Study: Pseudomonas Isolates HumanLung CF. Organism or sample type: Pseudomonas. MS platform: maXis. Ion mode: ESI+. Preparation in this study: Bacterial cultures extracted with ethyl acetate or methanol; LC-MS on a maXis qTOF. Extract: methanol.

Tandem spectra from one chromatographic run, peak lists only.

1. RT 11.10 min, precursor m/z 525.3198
159.027:0.194; 235.084:0.166; 257.149:0.159; 364.339:0.184; 385.206:0.163; 393.213:0.177; 417.907:0.191; 438.187:0.159; 455.313:0.651; 455.359:0.163; 456.316:0.212; 522.557:1.000; 522.590:0.633; 523.559:0.845

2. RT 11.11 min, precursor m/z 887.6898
226.953:0.072; 252.948:0.057; 305.210:0.066; 329.166:0.066; 340.785:0.074; 455.076:0.060; 455.264:0.072; 455.312:1.000; 456.319:0.209; 457.315:0.097; 732.433:0.062; 733.451:0.059; 748.910:0.059; 884.514:0.068

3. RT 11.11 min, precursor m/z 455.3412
252.971:0.436; 321.037:0.455; 323.051:0.445; 345.366:0.500; 370.947:0.482; 400.474:0.455; 414.146:0.445; 424.248:0.445; 431.268:0.482; 453.206:0.636; 453.234:1.000; 453.274:0.836; 453.312:0.555; 453.792:0.573

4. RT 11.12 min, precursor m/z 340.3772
119.069:0.768; 135.001:1.000; 137.020:0.911; 160.993:0.804; 165.014:0.840; 171.794:0.964; 195.169:0.893; 195.213:0.697; 205.087:0.804; 298.229:0.732; 325.678:0.750; 330.973:0.929; 335.113:0.786; 338.230:0.822

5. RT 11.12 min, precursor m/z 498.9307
158.963:0.269; 226.951:1.000; 294.937:0.107; 315.165:0.086; 334.119:0.101; 362.928:0.135; 400.267:0.101; 433.129:0.081; 455.313:0.553; 456.314:0.284; 496.240:0.089; 496.292:0.089; 496.408:0.086; 497.255:0.107

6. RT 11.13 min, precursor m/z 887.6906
189.014:0.062; 224.827:0.069; 226.951:0.078; 242.943:0.072; 330.185:0.069; 353.283:0.073; 392.913:0.061; 425.134:0.063; 455.313:1.000; 456.316:0.343; 566.886:0.067; 571.385:0.062; 732.448:0.078; 885.666:0.073

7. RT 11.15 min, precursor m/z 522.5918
108.078:0.263; 127.155:0.263; 158.964:0.263; 167.065:0.240; 433.332:0.274; 442.165:0.257; 455.308:0.857; 457.333:0.429; 471.469:0.314; 476.950:0.246; 485.796:0.309; 519.203:0.269; 520.330:0.292; 522.594:1.000

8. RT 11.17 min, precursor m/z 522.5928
184.884:0.194; 184.982:0.190; 229.034:0.207; 229.110:0.181; 248.208:0.181; 270.278:0.291; 304.984:0.181; 326.953:0.241; 379.165:0.219; 388.834:0.211; 455.314:0.523; 456.312:0.422; 519.343:0.186; 522.594:1.000

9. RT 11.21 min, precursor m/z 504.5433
270.259:0.378; 303.114:0.344; 320.855:0.514; 326.062:0.385; 414.210:0.324; 437.235:1.000; 445.334:0.338; 451.865:0.304; 463.249:0.304; 468.798:0.331; 486.352:0.358; 492.499:0.318; 496.814:0.351; 502.300:0.358

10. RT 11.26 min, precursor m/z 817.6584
204.065:0.102; 226.953:0.129; 243.939:0.072; 270.978:0.112; 343.166:0.079; 362.923:0.092; 390.280:0.074; 411.192:0.079; 530.873:0.085; 542.915:0.121; 542.994:0.079; 704.460:0.085; 815.513:1.000; 815.679:0.077

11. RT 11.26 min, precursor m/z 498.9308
135.001:0.120; 158.965:0.402; 226.878:0.133; 226.952:1.000; 227.958:0.133; 273.175:0.110; 289.140:0.112; 362.927:0.355; 401.096:0.125; 430.919:0.161; 455.213:0.123; 455.307:0.333; 456.317:0.120; 497.296:0.120

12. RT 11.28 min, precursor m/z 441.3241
122.003:0.391; 125.054:0.413; 144.076:0.319; 292.287:0.348; 304.984:0.464; 310.113:0.413; 372.201:0.333; 373.173:0.355; 395.208:0.377; 399.256:0.326; 403.242:0.435; 438.235:1.000; 439.250:0.326; 439.319:0.333

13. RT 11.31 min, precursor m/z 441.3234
127.092:0.447; 149.014:0.427; 177.953:0.874; 185.115:0.485; 261.172:0.544; 374.308:0.437; 382.287:0.476; 397.272:0.417; 398.963:0.495; 433.962:0.660; 434.650:0.447; 438.240:1.000; 438.787:0.417; 439.333:0.573

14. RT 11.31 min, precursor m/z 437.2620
118.099:0.420; 141.161:0.455; 150.026:0.443; 206.992:0.455; 253.120:0.466; 301.134:0.477; 302.201:0.545; 371.168:0.477; 377.993:0.523; 409.137:0.500; 434.153:0.500; 435.226:1.000; 435.348:0.886; 435.755:0.443

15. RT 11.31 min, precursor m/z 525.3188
184.882:0.196; 210.118:0.248; 254.289:0.175; 270.276:0.434; 284.295:0.315; 301.133:0.182; 415.054:0.182; 455.255:0.203; 455.312:0.336; 522.557:1.000; 522.601:0.685; 523.557:0.797; 523.602:0.370; 523.815:0.199

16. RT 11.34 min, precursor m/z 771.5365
65.923:0.118; 108.080:0.181; 146.983:0.108; 158.965:0.348; 195.004:0.255; 226.949:1.000; 362.925:0.153; 430.916:0.169; 498.904:0.220; 566.889:0.222; 634.868:0.161; 744.068:0.110; 769.436:0.118; 769.497:0.130

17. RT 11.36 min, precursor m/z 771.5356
158.969:0.280; 192.996:0.166; 226.953:1.000; 260.163:0.166; 362.926:0.290; 430.913:0.500; 442.249:0.169; 498.898:0.420; 499.906:0.284; 566.889:0.322; 577.532:0.255; 725.863:0.188; 768.551:0.178; 769.501:0.290

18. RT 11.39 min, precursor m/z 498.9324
90.975:0.134; 158.963:0.370; 226.951:1.000; 305.165:0.087; 319.126:0.080; 362.926:0.300; 363.975:0.085; 411.260:0.088; 455.313:0.183; 485.337:0.142; 495.536:0.180; 496.521:0.113; 497.226:0.156; 497.272:0.118

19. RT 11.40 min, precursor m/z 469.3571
166.089:0.200; 226.952:0.286; 232.963:0.193; 264.000:0.161; 265.964:1.000; 295.952:0.193; 349.401:0.171; 402.128:0.186; 403.850:0.168; 425.369:0.211; 427.285:0.182; 429.803:0.200; 457.168:0.186; 467.099:0.186

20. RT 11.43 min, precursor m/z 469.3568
121.099:0.068; 129.990:0.066; 189.154:0.100; 200.945:0.074; 226.950:0.094; 239.060:0.069; 247.955:0.079; 265.961:0.311; 320.150:0.072; 393.391:0.077; 401.942:0.071; 467.101:1.000; 467.223:0.099; 467.331:0.096

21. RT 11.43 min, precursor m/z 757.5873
146.976:0.673; 184.073:0.738; 226.948:0.757; 352.905:0.486; 362.927:0.579; 441.317:0.523; 486.956:0.477; 497.972:0.505; 634.884:0.785; 692.838:0.523; 754.516:0.710; 755.453:1.000; 755.602:0.860; 755.681:0.505

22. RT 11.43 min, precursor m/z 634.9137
158.965:0.612; 170.199:0.189; 226.911:0.196; 226.951:1.000; 294.938:0.269; 294.984:0.185; 310.308:0.311; 331.180:0.206; 362.926:0.560; 430.913:0.472; 431.927:0.420; 567.902:0.266; 569.322:0.486; 569.428:0.189

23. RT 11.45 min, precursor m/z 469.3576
111.120:0.181; 201.922:0.195; 226.950:0.206; 230.153:0.185; 265.962:0.655; 280.887:0.164; 282.761:0.188; 283.045:0.174; 319.759:0.171; 407.946:0.174; 466.806:0.199; 467.098:1.000; 467.248:0.251; 467.364:0.335

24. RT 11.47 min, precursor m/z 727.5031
120.985:0.147; 216.926:0.156; 226.950:0.178; 276.053:0.150; 283.082:0.161; 362.697:0.147; 395.762:0.175; 415.268:0.169; 431.281:0.144; 589.857:0.144; 657.368:0.183; 685.435:1.000; 686.439:0.533; 687.450:0.156

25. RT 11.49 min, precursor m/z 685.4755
135.119:0.048; 149.133:0.053; 159.123:0.049; 219.209:0.061; 241.138:0.047; 294.971:0.046; 362.922:0.072; 529.354:0.048; 547.473:0.214; 549.477:0.050; 614.334:0.060; 617.501:0.065; 650.393:0.047; 683.433:1.000

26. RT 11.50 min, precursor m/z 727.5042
226.951:0.093; 232.132:0.080; 252.877:0.139; 261.188:0.089; 406.942:0.091; 430.909:0.087; 494.360:0.087; 589.485:0.077; 685.432:1.000; 686.433:0.714; 687.441:0.254; 701.506:0.078; 702.423:0.080; 725.498:0.158

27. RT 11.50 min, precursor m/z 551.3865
153.097:0.275; 228.235:0.264; 247.204:0.371; 263.034:0.298; 293.162:0.320; 389.360:0.315; 481.262:1.000; 508.549:0.652; 509.542:0.320; 519.339:0.270; 531.185:0.298; 549.341:0.298; 549.490:0.292; 549.839:0.309

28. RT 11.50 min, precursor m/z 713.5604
158.961:0.436; 164.009:0.712; 247.113:0.359; 315.211:0.327; 367.186:0.333; 513.376:0.327; 526.368:0.353; 548.474:0.724; 665.464:0.378; 687.872:0.423; 710.474:0.782; 711.357:0.654; 711.428:1.000; 711.479:0.410

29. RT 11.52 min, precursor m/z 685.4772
115.029:0.054; 129.988:0.048; 133.101:0.051; 158.962:0.078; 323.080:0.045; 375.252:0.045; 427.299:0.047; 496.336:0.048; 540.748:0.053; 547.476:0.158; 644.072:0.045; 681.435:0.055; 682.550:0.052; 683.434:1.000

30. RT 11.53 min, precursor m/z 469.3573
157.806:0.340; 158.964:0.308; 196.021:0.269; 199.982:0.314; 217.149:0.263; 226.952:0.462; 265.964:0.385; 288.126:0.365; 304.106:0.295; 337.123:0.397; 429.127:0.295; 429.337:0.340; 454.401:0.346; 467.258:1.000

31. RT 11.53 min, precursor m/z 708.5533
270.973:0.117; 439.202:0.192; 495.270:1.000; 496.272:0.352; 547.476:0.164; 551.327:0.209; 552.328:0.119; 607.388:0.157; 661.957:0.131; 663.455:0.380; 664.459:0.196; 678.927:0.121; 706.164:0.174; 706.471:0.145

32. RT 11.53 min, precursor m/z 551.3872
111.042:0.376; 125.057:0.429; 211.082:0.369; 247.113:0.421; 265.969:0.391; 282.029:0.384; 298.237:0.391; 481.268:1.000; 509.537:0.947; 512.295:0.414; 548.361:0.564; 549.297:0.549; 549.451:0.481; 549.487:0.624

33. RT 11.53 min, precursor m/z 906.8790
122.100:0.102; 226.899:0.093; 226.954:1.000; 336.930:0.147; 362.924:0.205; 430.914:0.187; 456.280:0.124; 634.873:0.228; 635.870:0.127; 770.855:0.282; 902.735:0.127; 903.564:0.370; 903.743:0.203; 904.742:0.136

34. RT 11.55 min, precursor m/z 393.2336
153.980:0.478; 197.953:0.557; 217.181:0.512; 223.207:0.443; 226.947:0.409; 234.280:0.557; 261.005:0.489; 287.289:0.478; 325.057:0.899; 326.256:0.478; 348.925:0.421; 378.802:0.568; 391.160:0.534; 391.191:1.000

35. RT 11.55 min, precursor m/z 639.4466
277.175:0.549; 283.263:0.549; 309.984:0.863; 337.137:0.471; 362.913:0.588; 415.025:0.529; 511.894:0.500; 528.996:0.500; 553.302:0.745; 569.315:1.000; 570.315:0.902; 593.592:0.657; 637.388:0.549; 637.539:0.706

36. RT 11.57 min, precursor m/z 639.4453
127.072:0.417; 132.065:0.391; 175.949:0.391; 226.952:0.574; 265.959:1.000; 310.305:0.478; 452.940:0.417; 498.903:0.409; 569.321:0.748; 577.446:0.443; 594.613:0.565; 622.934:0.409; 636.373:0.426; 637.192:0.417

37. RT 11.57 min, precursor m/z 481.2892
158.965:0.258; 239.150:0.265; 261.133:0.258; 273.102:0.355; 316.154:0.278; 404.794:0.265; 409.334:0.290; 441.293:1.000; 442.262:0.316; 462.278:0.336; 478.299:0.368; 478.772:0.349; 479.268:0.284; 479.299:0.271

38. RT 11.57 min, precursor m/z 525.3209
141.090:0.391; 253.069:0.385; 265.959:0.282; 270.269:0.333; 285.296:0.301; 317.901:0.301; 355.796:0.295; 389.089:0.308; 437.134:0.365; 489.832:0.333; 522.312:0.333; 522.578:1.000; 523.045:0.314; 523.561:0.923

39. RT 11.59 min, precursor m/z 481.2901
145.962:0.163; 235.088:0.195; 238.892:0.206; 257.932:0.149; 276.060:0.181; 276.153:0.149; 311.215:0.206; 319.941:0.149; 358.335:0.174; 438.871:0.152; 441.300:1.000; 442.296:0.216; 451.739:0.184; 479.078:0.145

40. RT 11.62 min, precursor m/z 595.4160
173.152:0.452; 184.890:0.686; 200.055:0.387; 256.964:0.371; 259.115:0.468; 310.310:0.395; 393.908:0.371; 397.300:0.411; 469.924:0.395; 483.814:0.395; 525.289:1.000; 530.548:0.428; 534.368:0.549; 593.368:0.484

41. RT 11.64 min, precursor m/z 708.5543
439.204:0.285; 440.208:0.098; 441.211:0.049; 495.267:1.000; 496.268:0.431; 497.275:0.145; 551.330:0.601; 552.337:0.162; 607.392:0.148; 608.389:0.068; 609.398:0.046; 663.452:0.715; 664.454:0.447; 665.470:0.112

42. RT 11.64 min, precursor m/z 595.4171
158.967:0.308; 172.961:0.336; 177.208:0.363; 234.852:0.411; 252.889:0.431; 283.259:0.356; 286.116:0.397; 322.247:0.370; 351.837:0.343; 362.944:0.425; 459.903:0.363; 510.267:0.322; 525.288:1.000; 593.508:0.438

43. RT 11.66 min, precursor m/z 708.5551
383.142:0.042; 439.206:0.135; 440.204:0.084; 495.267:1.000; 496.268:0.249; 497.272:0.043; 551.328:0.394; 552.332:0.170; 607.392:0.162; 608.394:0.078; 663.456:0.871; 664.457:0.475; 665.459:0.106; 706.494:0.028

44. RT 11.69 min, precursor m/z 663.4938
184.896:0.115; 383.142:0.255; 439.201:0.558; 440.202:0.294; 495.263:1.000; 496.268:0.608; 497.273:0.122; 535.232:0.125; 551.327:0.204; 607.387:0.360; 608.393:0.290; 609.393:0.111; 660.372:0.093; 661.336:0.135

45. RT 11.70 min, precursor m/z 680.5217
270.977:0.077; 363.173:0.075; 383.139:0.074; 439.203:0.347; 440.209:0.167; 495.266:1.000; 496.267:0.335; 551.326:0.334; 552.328:0.183; 607.393:0.113; 663.453:0.844; 664.458:0.382; 665.458:0.135; 678.470:0.080

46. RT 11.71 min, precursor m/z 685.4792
664.458:0.290; 665.462:0.246; 683.433:1.000

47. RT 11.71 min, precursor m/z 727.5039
685.436:1.000; 686.438:0.462; 687.441:0.137; 688.448:0.029

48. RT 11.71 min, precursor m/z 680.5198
383.137:0.082; 439.203:0.216; 440.207:0.091; 495.265:0.725; 496.268:0.260; 497.275:0.097; 551.323:0.337; 552.335:0.167; 607.388:0.074; 613.365:0.046; 663.451:1.000; 664.456:0.436; 665.455:0.098; 678.483:0.054

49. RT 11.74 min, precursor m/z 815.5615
150.127:1.000; 151.127:0.235; 151.190:0.143; 152.126:0.256; 270.983:0.143; 472.930:0.138; 490.462:0.140; 553.414:0.138; 610.907:0.146; 616.960:0.140; 632.460:0.146; 685.439:0.318; 686.434:0.138; 813.451:0.148

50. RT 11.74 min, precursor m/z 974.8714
226.951:0.252; 265.957:0.126; 309.133:0.189; 313.010:0.088; 313.213:0.296; 314.210:0.178; 315.105:0.802; 315.223:1.000; 316.111:0.114; 316.227:0.187; 362.932:0.092; 685.446:0.129; 686.442:0.094; 838.850:0.157

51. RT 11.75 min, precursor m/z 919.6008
226.950:0.054; 253.167:0.053; 257.060:0.040; 257.100:1.000; 258.103:0.122; 259.116:0.063; 260.167:0.075; 261.131:0.099; 430.917:0.052; 685.440:0.046; 686.433:0.046; 780.901:0.039; 915.592:0.055; 916.609:0.057

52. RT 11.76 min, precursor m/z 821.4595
157.081:0.098; 163.118:0.074; 219.940:0.070; 316.760:0.070; 430.926:0.101; 457.368:0.070; 685.435:1.000; 686.438:0.451; 687.441:0.220; 817.605:0.229; 818.521:0.085; 818.615:0.137; 819.472:0.143; 819.615:0.115

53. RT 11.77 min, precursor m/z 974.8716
226.952:0.297; 227.955:0.147; 241.853:0.152; 311.184:0.256; 311.931:0.189; 313.211:0.924; 314.211:0.278; 315.104:1.000; 315.225:0.857; 316.105:0.189; 316.227:0.369; 362.926:0.200; 430.916:0.184; 685.434:0.234

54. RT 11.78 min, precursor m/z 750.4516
226.951:0.088; 419.256:0.078; 439.194:0.082; 495.267:0.161; 663.458:0.097; 664.462:0.059; 683.438:0.072; 685.434:0.731; 686.436:0.435; 709.380:1.000; 710.386:0.430; 711.381:0.719; 712.385:0.229; 748.525:0.063

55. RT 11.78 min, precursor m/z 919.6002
186.846:0.031; 226.949:0.037; 255.152:0.041; 257.101:1.000; 257.182:0.043; 258.102:0.103; 259.078:0.086; 259.114:0.045; 260.161:0.147; 261.132:0.155; 362.929:0.032; 511.980:0.030; 685.434:0.040; 917.589:0.031

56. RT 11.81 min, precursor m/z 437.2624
139.035:0.717; 217.099:0.660; 306.111:0.811; 320.873:0.830; 418.062:0.868; 432.881:0.698; 434.231:1.000; 434.305:0.793; 435.216:0.925; 435.268:0.755; 435.372:0.736

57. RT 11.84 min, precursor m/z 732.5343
205.198:0.064; 430.913:0.109; 495.265:0.262; 496.269:0.177; 551.324:0.154; 552.328:0.105; 607.381:0.125; 663.456:0.268; 664.457:0.107; 665.483:0.076; 686.432:0.289; 687.442:1.000; 688.445:0.473; 689.444:0.255

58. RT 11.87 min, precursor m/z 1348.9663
226.949:0.068; 428.714:0.078; 430.923:0.075; 606.905:0.125; 669.840:0.071; 681.837:0.068; 685.434:1.000; 686.440:0.472; 687.445:0.145; 770.843:0.073; 928.887:0.073; 935.867:0.089; 988.750:0.078; 1000.823:0.080

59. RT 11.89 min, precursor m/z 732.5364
226.953:0.070; 430.909:0.084; 495.267:0.287; 497.281:0.147; 551.325:0.237; 553.343:0.099; 663.458:0.251; 664.458:0.227; 685.447:0.077; 686.434:0.155; 687.438:1.000; 688.441:0.681; 689.446:0.100; 728.459:0.102

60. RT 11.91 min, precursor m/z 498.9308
90.979:0.089; 107.990:0.084; 158.964:0.234; 190.121:0.076; 226.953:1.000; 227.951:0.133; 333.109:0.109; 362.923:0.174; 363.927:0.081; 399.309:0.081; 455.334:0.128; 456.331:0.107; 485.346:0.084; 497.233:0.102
